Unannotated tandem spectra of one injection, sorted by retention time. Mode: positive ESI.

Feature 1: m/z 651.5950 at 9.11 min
* (94.077 : 99)
* (195.083 : 90)
* (236.092 : 92)
* (278.910 : 88)
* (294.180 : 101)
* (299.177 : 88)
* (426.407 : 108)
* (441.896 : 92)
* (491.243 : 427)
* (501.225 : 106)
* (503.210 : 108)
* (505.254 : 130)
* (506.259 : 97)
* (521.217 : 97)
* (532.214 : 99)
* (535.230 : 134)
* (536.242 : 103)
* (537.257 : 97)
* (537.372 : 90)
* (550.257 : 999)
* (551.256 : 645)
* (552.259 : 216)
* (552.373 : 90)
* (553.266 : 161)
* (563.223 : 194)
* (620.289 : 92)
* (634.292 : 90)
* (648.234 : 119)

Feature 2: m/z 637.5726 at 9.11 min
* (362.927 : 289)
* (430.913 : 161)
* (477.231 : 170)
* (479.230 : 98)
* (480.250 : 114)
* (491.206 : 170)
* (492.209 : 315)
* (493.271 : 146)
* (501.227 : 400)
* (502.233 : 272)
* (503.207 : 127)
* (503.233 : 133)
* (504.207 : 170)
* (519.234 : 294)
* (519.282 : 102)
* (520.250 : 181)
* (522.260 : 130)
* (536.240 : 999)
* (537.249 : 181)
* (547.278 : 96)
* (563.228 : 166)
* (564.233 : 138)
* (565.243 : 376)
* (566.243 : 198)
* (591.256 : 106)
* (593.287 : 95)
* (619.253 : 230)
* (620.259 : 96)

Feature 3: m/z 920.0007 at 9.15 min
* (158.962 : 640)
* (158.979 : 312)
* (226.949 : 999)
* (268.971 : 336)
* (287.233 : 320)
* (305.981 : 304)
* (306.896 : 343)
* (310.936 : 312)
* (373.939 : 382)
* (402.814 : 320)
* (424.899 : 601)
* (430.907 : 328)
* (466.811 : 336)
* (504.251 : 343)
* (508.145 : 429)
* (522.259 : 328)
* (535.473 : 304)
* (565.968 : 390)
* (633.345 : 328)
* (645.228 : 359)
* (668.455 : 390)
* (677.972 : 445)
* (678.285 : 312)
* (740.433 : 304)
* (744.386 : 320)
* (789.986 : 624)
* (804.768 : 336)
* (885.786 : 320)

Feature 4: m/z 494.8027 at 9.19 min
* (134.092 : 254)
* (158.961 : 254)
* (176.973 : 248)
* (185.965 : 329)
* (215.880 : 230)
* (216.916 : 261)
* (226.948 : 931)
* (229.100 : 292)
* (288.917 : 999)
* (335.988 : 223)
* (338.407 : 223)
* (356.904 : 310)
* (362.911 : 230)
* (367.167 : 273)
* (381.299 : 571)
* (430.901 : 192)
* (432.447 : 217)
* (441.732 : 298)
* (466.802 : 217)
* (472.701 : 254)
* (491.453 : 174)
* (492.289 : 261)

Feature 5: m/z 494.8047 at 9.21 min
* (136.099 : 274)
* (158.964 : 261)
* (173.153 : 293)
* (186.079 : 229)
* (193.972 : 242)
* (211.132 : 274)
* (220.931 : 299)
* (222.944 : 325)
* (226.951 : 999)
* (242.287 : 267)
* (243.170 : 369)
* (256.261 : 236)
* (294.938 : 229)
* (326.659 : 280)
* (356.922 : 261)
* (362.938 : 255)
* (365.133 : 242)
* (381.296 : 535)
* (424.886 : 267)
* (430.926 : 337)
* (434.436 : 286)
* (451.881 : 248)
* (460.824 : 242)
* (465.491 : 312)
* (465.964 : 331)
* (477.324 : 236)
* (488.297 : 274)
* (492.543 : 242)

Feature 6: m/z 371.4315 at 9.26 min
* (44.978 : 84)
* (95.083 : 81)
* (96.933 : 77)
* (128.074 : 84)
* (172.954 : 79)
* (182.059 : 79)
* (268.260 : 77)
* (306.886 : 84)
* (307.196 : 73)
* (308.915 : 83)
* (309.167 : 92)
* (310.206 : 73)
* (310.280 : 94)
* (317.195 : 86)
* (327.260 : 999)
* (328.095 : 105)
* (328.265 : 439)
* (330.232 : 71)
* (343.968 : 69)
* (346.963 : 105)
* (352.323 : 203)
* (354.262 : 86)
* (357.780 : 107)
* (368.307 : 73)
* (369.064 : 69)
* (369.256 : 101)
* (369.302 : 165)
* (369.380 : 92)

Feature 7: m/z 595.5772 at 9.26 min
* (183.089 : 225)
* (242.962 : 193)
* (302.901 : 177)
* (371.254 : 285)
* (424.236 : 197)
* (431.244 : 177)
* (446.378 : 177)
* (449.228 : 169)
* (450.242 : 289)
* (456.873 : 213)
* (476.216 : 237)
* (477.231 : 229)
* (494.585 : 241)
* (515.952 : 181)
* (521.250 : 189)
* (523.263 : 181)
* (536.228 : 169)
* (549.249 : 999)
* (550.255 : 695)
* (551.260 : 193)
* (562.354 : 173)
* (563.813 : 233)
* (567.300 : 309)
* (568.304 : 181)
* (568.349 : 169)
* (577.512 : 169)
* (590.727 : 165)
* (593.392 : 377)

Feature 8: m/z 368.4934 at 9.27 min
* (129.091 : 43)
* (139.023 : 46)
* (165.165 : 49)
* (227.102 : 70)
* (240.262 : 50)
* (263.268 : 40)
* (268.263 : 45)
* (298.309 : 46)
* (300.154 : 44)
* (309.202 : 60)
* (322.250 : 44)
* (327.261 : 999)
* (328.259 : 109)
* (329.206 : 44)
* (346.278 : 48)
* (348.908 : 68)
* (352.250 : 56)
* (352.328 : 45)
* (353.330 : 50)
* (364.772 : 48)

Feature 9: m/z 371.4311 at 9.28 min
* (105.066 : 34)
* (128.840 : 29)
* (147.112 : 30)
* (158.972 : 31)
* (159.097 : 35)
* (177.089 : 33)
* (201.151 : 30)
* (251.130 : 50)
* (258.109 : 33)
* (261.100 : 29)
* (265.877 : 30)
* (267.101 : 29)
* (269.712 : 33)
* (311.196 : 36)
* (311.754 : 29)
* (326.731 : 33)
* (327.173 : 31)
* (327.262 : 999)
* (328.267 : 258)
* (329.116 : 37)
* (329.264 : 36)
* (335.027 : 36)
* (353.356 : 27)
* (369.152 : 33)
* (369.226 : 59)
* (369.317 : 212)
* (369.420 : 27)
* (369.671 : 30)

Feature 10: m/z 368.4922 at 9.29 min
* (111.078 : 67)
* (134.897 : 84)
* (177.015 : 71)
* (184.119 : 107)
* (198.199 : 65)
* (253.269 : 89)
* (269.141 : 82)
* (283.688 : 64)
* (288.920 : 80)
* (298.299 : 78)
* (299.145 : 73)
* (310.277 : 73)
* (318.951 : 82)
* (324.204 : 67)
* (324.340 : 98)
* (326.292 : 67)
* (327.262 : 999)
* (328.263 : 87)
* (330.254 : 71)
* (341.320 : 71)
* (352.325 : 71)

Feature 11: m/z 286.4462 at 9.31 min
* (88.934 : 253)
* (113.065 : 228)
* (140.942 : 241)
* (152.941 : 216)
* (156.107 : 265)
* (198.961 : 259)
* (203.106 : 271)
* (207.138 : 228)
* (220.935 : 426)
* (225.097 : 228)
* (235.893 : 333)
* (241.141 : 228)
* (243.123 : 222)
* (261.901 : 241)
* (268.208 : 296)
* (269.307 : 278)
* (276.099 : 271)
* (277.317 : 271)
* (284.225 : 278)
* (284.294 : 999)
* (284.333 : 191)

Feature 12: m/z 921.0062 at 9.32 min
* (116.067 : 638)
* (174.028 : 638)
* (226.950 : 802)
* (251.206 : 704)
* (362.918 : 671)
* (429.250 : 720)
* (430.917 : 737)
* (505.045 : 737)
* (507.222 : 638)
* (510.326 : 688)
* (516.733 : 671)
* (520.272 : 770)
* (527.230 : 720)
* (531.238 : 999)
* (532.240 : 638)
* (564.527 : 884)
* (591.257 : 851)
* (594.271 : 688)
* (594.781 : 638)
* (627.249 : 770)
* (643.241 : 720)
* (649.895 : 720)
* (659.277 : 819)
* (796.653 : 770)
* (854.646 : 770)
* (876.605 : 704)
* (898.042 : 737)
* (919.365 : 704)

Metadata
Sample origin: Cyanobacteria
Mass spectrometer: maXis
Preparation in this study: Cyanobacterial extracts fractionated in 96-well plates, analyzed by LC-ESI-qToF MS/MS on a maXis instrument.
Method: LC-ESI-qToF MS/MS, maXis
Title: Cyanobacteria
